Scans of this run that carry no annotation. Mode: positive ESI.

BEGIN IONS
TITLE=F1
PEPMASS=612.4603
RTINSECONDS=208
356.066 500
357.059 500
357.088 500
612.459 999
END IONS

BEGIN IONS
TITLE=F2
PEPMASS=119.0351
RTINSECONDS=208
65.010 999
END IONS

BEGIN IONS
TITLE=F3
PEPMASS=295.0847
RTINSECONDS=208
73.028 24
110.026 24
113.034 24
115.018 24
119.029 24
136.059 24
137.048 999
138.043 47
END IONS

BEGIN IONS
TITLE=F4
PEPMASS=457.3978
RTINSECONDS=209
82.035 500
110.029 500
119.037 999
137.041 500
398.330 999
457.396 999
END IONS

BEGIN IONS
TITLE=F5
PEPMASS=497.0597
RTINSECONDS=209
137.040 500
177.032 500
177.048 999
285.039 500
END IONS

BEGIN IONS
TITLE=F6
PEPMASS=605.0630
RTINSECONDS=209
71.036 500
71.043 500
133.070 500
179.038 500
230.047 500
283.047 500
284.043 500
285.041 999
338.049 500
339.044 999
340.026 500
497.036 500
497.061 500
END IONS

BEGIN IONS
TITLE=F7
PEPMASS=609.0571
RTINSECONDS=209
313.547 999
340.041 999
END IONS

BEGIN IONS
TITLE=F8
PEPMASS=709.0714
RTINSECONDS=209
283.033 73
336.052 466
338.046 999
389.059 893
389.081 291
390.058 146
391.063 635
442.049 366
442.085 73
444.052 396
444.079 220
END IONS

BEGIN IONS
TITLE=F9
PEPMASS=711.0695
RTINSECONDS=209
285.053 115
336.050 345
336.065 190
338.052 686
340.044 191
353.066 77
389.051 436
389.070 190
391.046 999
392.050 77
393.047 361
442.049 115
444.064 353
446.053 336
END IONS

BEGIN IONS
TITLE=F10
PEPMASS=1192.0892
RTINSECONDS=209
711.111 250
715.099 500
815.047 250
817.054 250
817.090 500
817.118 250
819.115 500
870.060 500
870.113 749
871.079 500
872.071 999
874.052 749
925.069 500
927.096 500
END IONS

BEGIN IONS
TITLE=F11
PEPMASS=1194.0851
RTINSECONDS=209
819.055 400
819.107 400
821.063 400
870.080 400
872.042 400
872.104 799
872.141 400
873.063 599
873.092 400
873.142 400
874.072 999
874.097 999
874.122 400
876.013 400
END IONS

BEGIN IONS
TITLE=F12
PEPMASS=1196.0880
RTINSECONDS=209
817.054 250
819.039 250
819.063 250
819.120 250
821.031 250
823.082 500
823.094 250
874.014 500
874.072 999
874.101 500
874.118 500
876.080 999
876.093 500
876.122 500
END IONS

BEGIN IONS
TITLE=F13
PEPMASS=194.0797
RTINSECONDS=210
65.035 58
76.036 115
91.054 999
91.462 29
END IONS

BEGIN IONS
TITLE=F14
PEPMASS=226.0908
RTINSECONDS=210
58.061 81
60.079 324
78.979 162
86.092 81
122.999 999
130.104 243
149.007 243
208.066 162
208.075 162
208.083 81
END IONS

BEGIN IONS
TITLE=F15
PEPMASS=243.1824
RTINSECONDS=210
60.083 33
104.106 999
END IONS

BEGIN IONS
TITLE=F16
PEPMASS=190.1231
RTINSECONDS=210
55.053 38
58.066 38
59.072 38
71.073 58
72.079 77
86.099 337
130.102 999
END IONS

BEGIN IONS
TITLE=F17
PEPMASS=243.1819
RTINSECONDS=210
60.081 37
104.106 999
END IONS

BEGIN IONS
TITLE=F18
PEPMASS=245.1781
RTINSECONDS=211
60.079 47
104.106 999
END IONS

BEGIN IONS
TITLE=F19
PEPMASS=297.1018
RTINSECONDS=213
74.001 200
84.038 200
88.017 400
93.064 200
116.051 200
123.026 200
133.013 400
136.069 400
137.046 999
138.037 200
151.018 799
165.062 400
177.038 400
194.073 400
END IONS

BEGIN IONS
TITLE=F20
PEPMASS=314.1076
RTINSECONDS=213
97.030 75
116.072 75
135.063 75
137.050 999
140.053 151
168.051 683
182.071 302
240.111 75
268.096 75
END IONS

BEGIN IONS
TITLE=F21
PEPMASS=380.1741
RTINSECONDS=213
60.081 666
137.038 999
151.063 999
151.085 333
158.095 333
179.055 333
180.142 333
200.110 333
230.105 666
230.116 999
230.129 666
249.073 333
303.066 333
END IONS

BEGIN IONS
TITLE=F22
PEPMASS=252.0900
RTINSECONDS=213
60.077 250
95.046 500
134.064 250
135.058 250
135.070 999
148.987 500
155.067 250
166.980 250
167.000 250
188.110 250
193.013 250
216.998 250
252.094 500
END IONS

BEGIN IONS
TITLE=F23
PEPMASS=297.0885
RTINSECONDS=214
135.065 250
136.073 500
138.042 250
148.081 250
151.027 999
160.072 250
165.053 250
177.030 250
194.061 500
194.069 250
END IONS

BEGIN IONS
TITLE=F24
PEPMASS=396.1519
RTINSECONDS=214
160.049 999
176.067 999
END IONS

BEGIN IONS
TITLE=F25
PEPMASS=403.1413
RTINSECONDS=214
161.121 500
385.120 500
385.139 999
END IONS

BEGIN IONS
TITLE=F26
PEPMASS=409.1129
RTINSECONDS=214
137.048 999
277.060 87
277.077 174
END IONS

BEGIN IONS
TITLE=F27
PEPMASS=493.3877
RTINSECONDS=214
72.076 500
109.104 999
133.081 500
137.041 500
235.148 500
END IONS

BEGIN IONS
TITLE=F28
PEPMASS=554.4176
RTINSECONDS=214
71.040 583
104.109 583
177.045 583
179.034 770
285.046 437
287.050 437
338.032 437
340.052 999
342.043 583
391.066 437
393.048 437
395.036 437
446.048 784
554.419 728
END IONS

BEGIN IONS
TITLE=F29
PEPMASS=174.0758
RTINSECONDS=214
44.047 333
72.079 333
84.042 333
86.095 999
110.050 333
110.060 333
130.064 666
157.075 333
END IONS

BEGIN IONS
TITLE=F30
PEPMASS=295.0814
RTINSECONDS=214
82.944 25
86.987 25
110.034 25
113.040 25
116.016 50
119.033 25
136.051 25
137.041 999
138.052 50
192.039 25
END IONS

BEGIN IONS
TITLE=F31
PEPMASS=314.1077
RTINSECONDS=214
87.039 200
112.068 200
136.064 200
137.043 999
137.056 200
140.048 200
168.047 999
182.065 599
268.098 400
268.119 200
END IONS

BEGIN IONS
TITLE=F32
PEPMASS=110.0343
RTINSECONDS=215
56.050 999
66.030 500
81.039 500
83.057 500
93.042 500
93.051 500
END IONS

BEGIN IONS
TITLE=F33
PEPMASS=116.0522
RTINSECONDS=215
55.056 500
57.033 500
58.995 999
59.986 500
68.049 500
70.062 500
74.923 500
74.934 999
98.102 500
END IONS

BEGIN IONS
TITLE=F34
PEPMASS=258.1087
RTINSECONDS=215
86.091 500
104.099 500
104.109 999
108.053 500
121.060 500
124.994 999
126.063 500
155.060 500
184.061 500
188.052 500
213.046 500
END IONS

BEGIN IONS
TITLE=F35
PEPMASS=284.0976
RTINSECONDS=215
45.032 107
136.060 535
137.045 999
137.063 214
148.056 107
END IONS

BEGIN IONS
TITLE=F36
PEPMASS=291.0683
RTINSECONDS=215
159.023 999
END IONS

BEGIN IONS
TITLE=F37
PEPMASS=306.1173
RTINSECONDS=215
174.072 999
216.084 74
END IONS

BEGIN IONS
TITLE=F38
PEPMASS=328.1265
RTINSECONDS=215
59.056 200
60.054 599
158.022 200
168.096 200
181.052 200
196.079 999
210.115 200
229.160 400
234.094 200
262.093 400
END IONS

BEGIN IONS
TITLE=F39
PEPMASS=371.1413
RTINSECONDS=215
60.054 307
73.052 154
86.034 307
103.065 819
121.077 307
129.048 154
137.040 999
END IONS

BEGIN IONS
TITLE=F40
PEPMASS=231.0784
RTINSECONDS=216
58.066 500
86.004 999
116.021 500
128.045 500
157.070 500
END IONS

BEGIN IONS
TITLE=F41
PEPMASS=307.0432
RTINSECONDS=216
74.061 999
85.027 999
120.063 999
175.074 999
189.065 999
END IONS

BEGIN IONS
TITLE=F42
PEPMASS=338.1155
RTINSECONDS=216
57.072 162
69.070 162
71.036 872
83.089 162
88.062 518
90.060 323
91.051 162
95.090 162
97.103 323
100.023 999
137.046 162
157.041 162
177.041 162
203.048 404
END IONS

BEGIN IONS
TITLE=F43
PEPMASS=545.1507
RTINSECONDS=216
137.048 999
277.091 198
409.108 397
409.136 198
545.147 99
END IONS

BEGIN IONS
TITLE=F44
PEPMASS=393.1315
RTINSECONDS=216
73.029 250
88.061 250
100.020 999
105.089 250
158.027 500
175.052 500
177.043 749
179.038 500
179.053 250
181.029 250
185.041 250
203.046 749
203.066 250
232.034 250
END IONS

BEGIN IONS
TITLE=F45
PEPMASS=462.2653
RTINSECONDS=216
227.143 999
234.085 500
319.241 999
337.257 999
341.012 500
END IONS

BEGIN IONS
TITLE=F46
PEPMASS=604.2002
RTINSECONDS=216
60.055 749
137.046 500
177.043 749
283.057 500
285.051 250
336.045 250
338.037 749
338.057 250
339.048 250
370.705 250
391.047 250
409.116 999
END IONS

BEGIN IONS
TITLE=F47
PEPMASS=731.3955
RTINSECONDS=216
184.069 999
608.068 999
660.037 999
END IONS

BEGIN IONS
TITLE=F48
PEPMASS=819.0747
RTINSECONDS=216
393.025 250
393.064 250
442.047 250
444.032 250
444.071 749
446.045 500
446.057 749
448.033 250
495.065 749
497.072 749
499.054 999
499.082 500
501.046 500
712.049 500
END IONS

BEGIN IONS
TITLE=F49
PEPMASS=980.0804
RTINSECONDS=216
642.405 333
658.063 333
659.073 666
659.741 333
660.058 333
676.375 333
677.022 333
677.066 333
677.099 333
677.713 333
677.772 333
711.082 666
712.072 999
713.066 666
END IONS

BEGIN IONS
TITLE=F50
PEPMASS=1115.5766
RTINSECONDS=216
714.060 999
766.077 999
767.104 999
793.536 999
794.582 999
795.568 999
820.058 999
874.091 999
875.026 999
876.082 999
END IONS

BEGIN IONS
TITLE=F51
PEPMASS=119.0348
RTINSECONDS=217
60.056 999
65.011 999
91.053 999
92.025 999
119.039 999
END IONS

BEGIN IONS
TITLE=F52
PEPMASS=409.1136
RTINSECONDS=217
94.032 52
97.023 52
112.897 52
137.041 999
159.039 52
277.053 52
277.074 157
409.113 105
END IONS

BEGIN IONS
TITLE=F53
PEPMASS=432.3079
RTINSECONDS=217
60.050 250
60.055 250
80.947 250
89.056 250
93.064 250
119.078 250
121.099 250
133.086 250
158.082 500
212.128 500
339.265 749
414.277 500
414.308 999
414.328 500
END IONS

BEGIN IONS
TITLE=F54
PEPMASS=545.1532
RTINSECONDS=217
137.050 999
277.062 165
409.113 329
END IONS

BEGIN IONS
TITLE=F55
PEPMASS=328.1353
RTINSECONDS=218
43.031 45
60.055 999
196.081 47
END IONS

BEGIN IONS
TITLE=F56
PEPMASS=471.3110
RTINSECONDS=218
88.061 666
177.037 666
179.029 333
187.065 333
204.089 333
232.038 333
283.047 333
283.069 333
285.037 333
336.048 666
338.052 999
340.050 666
391.047 666
393.061 333
END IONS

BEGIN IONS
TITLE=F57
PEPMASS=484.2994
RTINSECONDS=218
60.055 250
96.918 250
104.105 500
184.074 999
368.698 250
466.281 250
END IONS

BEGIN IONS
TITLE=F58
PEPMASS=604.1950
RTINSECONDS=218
60.054 999
137.048 400
177.043 599
283.052 400
285.041 400
285.060 400
336.042 400
338.037 400
338.050 400
339.042 400
389.060 400
391.064 400
409.105 799
444.070 400
END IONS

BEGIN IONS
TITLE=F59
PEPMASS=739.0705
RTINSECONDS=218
739.180 999
739.314 999
739.383 999
END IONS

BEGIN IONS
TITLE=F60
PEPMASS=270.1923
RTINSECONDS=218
111.032 33
120.040 33
137.046 999
138.045 929
183.149 33
END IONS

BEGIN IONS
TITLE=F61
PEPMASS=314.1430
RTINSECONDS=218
136.051 87
137.046 999
138.053 87
168.054 87
182.055 173
182.067 173
268.112 87
END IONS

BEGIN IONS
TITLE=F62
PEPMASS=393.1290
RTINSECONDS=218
73.035 400
88.057 200
88.065 200
90.058 200
100.025 799
102.056 200
130.045 200
137.036 200
157.040 200
158.033 400
177.041 400
179.036 400
203.048 999
203.056 400
END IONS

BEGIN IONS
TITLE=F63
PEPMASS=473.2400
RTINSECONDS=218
179.044 500
201.121 500
338.039 999
342.037 500
342.058 500
356.157 500
END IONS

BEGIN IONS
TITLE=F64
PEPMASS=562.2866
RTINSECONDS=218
86.092 250
183.113 250
201.131 250
287.133 500
336.032 250
338.044 250
356.154 500
356.165 999
374.157 250
374.179 250
455.223 250
END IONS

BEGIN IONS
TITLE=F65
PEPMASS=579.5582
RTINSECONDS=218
338.034 999
END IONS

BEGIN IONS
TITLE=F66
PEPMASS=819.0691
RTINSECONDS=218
338.075 250
444.050 500
446.039 250
446.063 749
497.040 500
497.081 500
499.047 999
499.075 250
501.027 250
534.396 250
552.029 250
605.081 250
711.067 250
739.570 250
END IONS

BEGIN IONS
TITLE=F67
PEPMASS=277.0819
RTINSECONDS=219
100.016 250
114.033 250
137.050 500
142.021 250
142.039 250
142.049 250
174.060 999
277.081 250
END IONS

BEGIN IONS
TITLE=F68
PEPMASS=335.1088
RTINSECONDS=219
160.035 999
END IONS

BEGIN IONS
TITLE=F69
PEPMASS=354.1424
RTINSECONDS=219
60.056 999
130.066 500
150.051 500
152.066 999
163.075 500
181.093 500
207.083 500
225.075 500
249.108 500
275.127 999
281.119 500
309.032 500
END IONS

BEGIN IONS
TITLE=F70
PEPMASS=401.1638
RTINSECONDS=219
70.058 333
86.096 666
114.894 333
185.172 666
189.119 333
207.083 333
213.153 333
223.112 333
265.173 333
298.130 999
298.147 999
309.101 666
309.116 666
311.118 666
END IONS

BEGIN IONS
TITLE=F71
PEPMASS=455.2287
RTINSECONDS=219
137.040 999
174.060 999
211.139 999
356.152 999
END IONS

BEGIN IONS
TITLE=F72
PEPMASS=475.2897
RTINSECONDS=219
70.064 500
86.094 500
183.138 500
211.135 999
211.143 500
261.149 500
265.145 999
END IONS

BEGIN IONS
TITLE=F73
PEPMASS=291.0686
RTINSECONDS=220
159.029 999
END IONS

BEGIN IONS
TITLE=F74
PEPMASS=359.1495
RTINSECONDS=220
130.062 999
131.055 999
239.062 999
270.090 999
315.109 999
END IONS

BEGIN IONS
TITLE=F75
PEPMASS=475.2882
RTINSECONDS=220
169.131 500
183.145 999
211.131 500
233.164 500
376.218 500
END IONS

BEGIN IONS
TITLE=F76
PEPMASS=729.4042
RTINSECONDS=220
605.064 999
END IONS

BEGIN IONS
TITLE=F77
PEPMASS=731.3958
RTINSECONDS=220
606.070 500
608.040 999
663.051 500
END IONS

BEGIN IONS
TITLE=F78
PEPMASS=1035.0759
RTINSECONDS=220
713.039 500
713.092 500
714.060 500
715.037 500
715.086 500
732.054 999
732.065 500
739.570 500
END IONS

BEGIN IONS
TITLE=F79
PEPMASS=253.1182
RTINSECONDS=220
120.087 999
120.094 333
END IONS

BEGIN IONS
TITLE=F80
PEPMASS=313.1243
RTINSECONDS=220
45.045 193
88.063 39
137.048 999
210.076 39
END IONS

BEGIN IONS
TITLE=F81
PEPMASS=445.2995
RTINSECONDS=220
71.037 333
73.039 333
86.096 666
88.058 333
177.041 999
178.035 333
179.031 999
181.042 666
283.054 666
285.044 999
336.058 666
338.047 666
341.020 666
391.058 666
END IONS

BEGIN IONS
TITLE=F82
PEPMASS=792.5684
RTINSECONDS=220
445.051 999
446.054 999
472.541 999
END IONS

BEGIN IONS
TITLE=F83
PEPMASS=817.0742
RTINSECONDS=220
338.031 333
391.052 333
442.062 333
444.068 999
446.054 333
495.040 333
497.043 666
497.084 333
499.060 666
499.076 333
499.098 333
711.093 333
738.569 333
END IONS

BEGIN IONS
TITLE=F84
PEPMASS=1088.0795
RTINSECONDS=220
972.265 999
END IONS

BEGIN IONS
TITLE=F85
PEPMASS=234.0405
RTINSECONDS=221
102.037 999
102.049 999
111.043 999
163.086 999
END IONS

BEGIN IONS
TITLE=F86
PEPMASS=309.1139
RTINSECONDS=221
102.053 999
120.071 500
174.109 500
207.093 500
263.106 500
END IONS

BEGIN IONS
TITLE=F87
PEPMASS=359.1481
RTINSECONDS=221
130.062 500
131.051 500
259.130 500
269.105 999
269.121 999
271.116 500
285.077 500
END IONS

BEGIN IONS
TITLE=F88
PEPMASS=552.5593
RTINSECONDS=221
71.034 749
177.041 749
179.038 749
181.031 500
285.036 500
285.053 749
285.070 500
336.050 999
338.044 749
338.062 749
338.078 500
391.049 999
393.050 749
446.054 749
END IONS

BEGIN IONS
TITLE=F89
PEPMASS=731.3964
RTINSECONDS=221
605.043 999
606.053 999
607.032 999
607.063 999
END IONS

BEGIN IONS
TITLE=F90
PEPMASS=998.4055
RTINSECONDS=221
677.069 999
678.390 999
694.104 999
713.722 999
END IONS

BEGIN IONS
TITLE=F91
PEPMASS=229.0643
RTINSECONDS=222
82.063 333
126.039 999
139.077 333
154.039 333
END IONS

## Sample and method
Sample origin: Homo sapiens
Acquired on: ABI Sciex 6600 TripleTOF
Genotype: circLARP2 knockout
Strain: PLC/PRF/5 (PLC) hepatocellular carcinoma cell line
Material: Cultured cells
This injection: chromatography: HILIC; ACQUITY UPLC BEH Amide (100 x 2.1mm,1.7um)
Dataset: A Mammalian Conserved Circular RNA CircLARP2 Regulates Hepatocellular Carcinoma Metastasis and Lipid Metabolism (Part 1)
